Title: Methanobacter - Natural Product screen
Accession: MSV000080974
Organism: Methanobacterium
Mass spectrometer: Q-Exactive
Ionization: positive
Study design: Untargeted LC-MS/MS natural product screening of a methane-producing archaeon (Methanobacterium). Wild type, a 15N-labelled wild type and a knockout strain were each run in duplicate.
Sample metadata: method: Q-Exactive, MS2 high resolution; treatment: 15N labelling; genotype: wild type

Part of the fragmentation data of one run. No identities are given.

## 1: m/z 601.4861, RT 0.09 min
229.0015[100]; 214.9859[37]; 213.0066[30]
247.0120[22]; 232.9965[20]; 197.0116[18]
267.0898[9]; 248.9911[8]; 299.0789[7]
203.9505[5]

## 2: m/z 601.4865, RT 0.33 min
229.0017[100]; 214.9859[50]; 213.0068[38]
247.0122[37]; 267.0899[20]; 197.0118[18]
232.9967[18]; 299.0792[9]; 281.1054[8]
198.9910[7]

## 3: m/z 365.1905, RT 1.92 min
165.0882[100]; 195.0988[87]; 365.1903[76]
151.0726[62]; 153.0883[53]; 139.0725[49]
181.0831[30]; 239.1248[27]; 127.0726[24]
183.0987[22]

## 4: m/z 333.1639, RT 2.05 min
153.0883[100]; 181.0832[61]; 165.0884[57]
141.0882[46]; 333.1638[16]; 193.0832[15]

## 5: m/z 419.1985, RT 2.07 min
249.1068[100]; 205.0809[39]; 237.1069[11]
193.0808[5]; 161.0546[4]

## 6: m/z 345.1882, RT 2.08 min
269.1353[100]; 193.0832[72]; 345.1883[31]
223.0937[4]

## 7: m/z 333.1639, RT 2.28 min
153.0883[100]; 181.0832[68]; 165.0883[59]
141.0883[48]; 193.0833[16]; 333.1638[10]

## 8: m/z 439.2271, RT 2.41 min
207.0989[100]; 177.0882[56]; 163.0726[45]
269.1352[15]; 239.1249[14]; 344.8985[7]
76.9975[7]; 161.1378[7]; 406.7062[7]
322.9374[7]

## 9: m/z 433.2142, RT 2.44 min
263.1222[100]; 249.1067[96]; 205.0807[40]
219.0964[27]; 307.1115[18]; 275.0857[13]
161.0545[11]; 251.1226[8]; 237.1069[8]
263.0858[3]

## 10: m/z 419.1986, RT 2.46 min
249.1069[100]; 281.1327[50]; 161.0546[18]

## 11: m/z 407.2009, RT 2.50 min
153.0884[100]; 195.0990[71]; 165.0884[68]
345.1646[66]; 407.2013[58]; 239.1252[43]
181.0833[28]; 151.0728[26]; 139.0727[23]
207.0990[20]

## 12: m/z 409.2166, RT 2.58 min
195.0987[100]; 153.0882[81]; 165.0883[76]
409.2165[45]; 151.0726[43]; 239.1249[34]
163.0726[31]; 345.1641[29]; 181.0831[24]
177.0882[23]
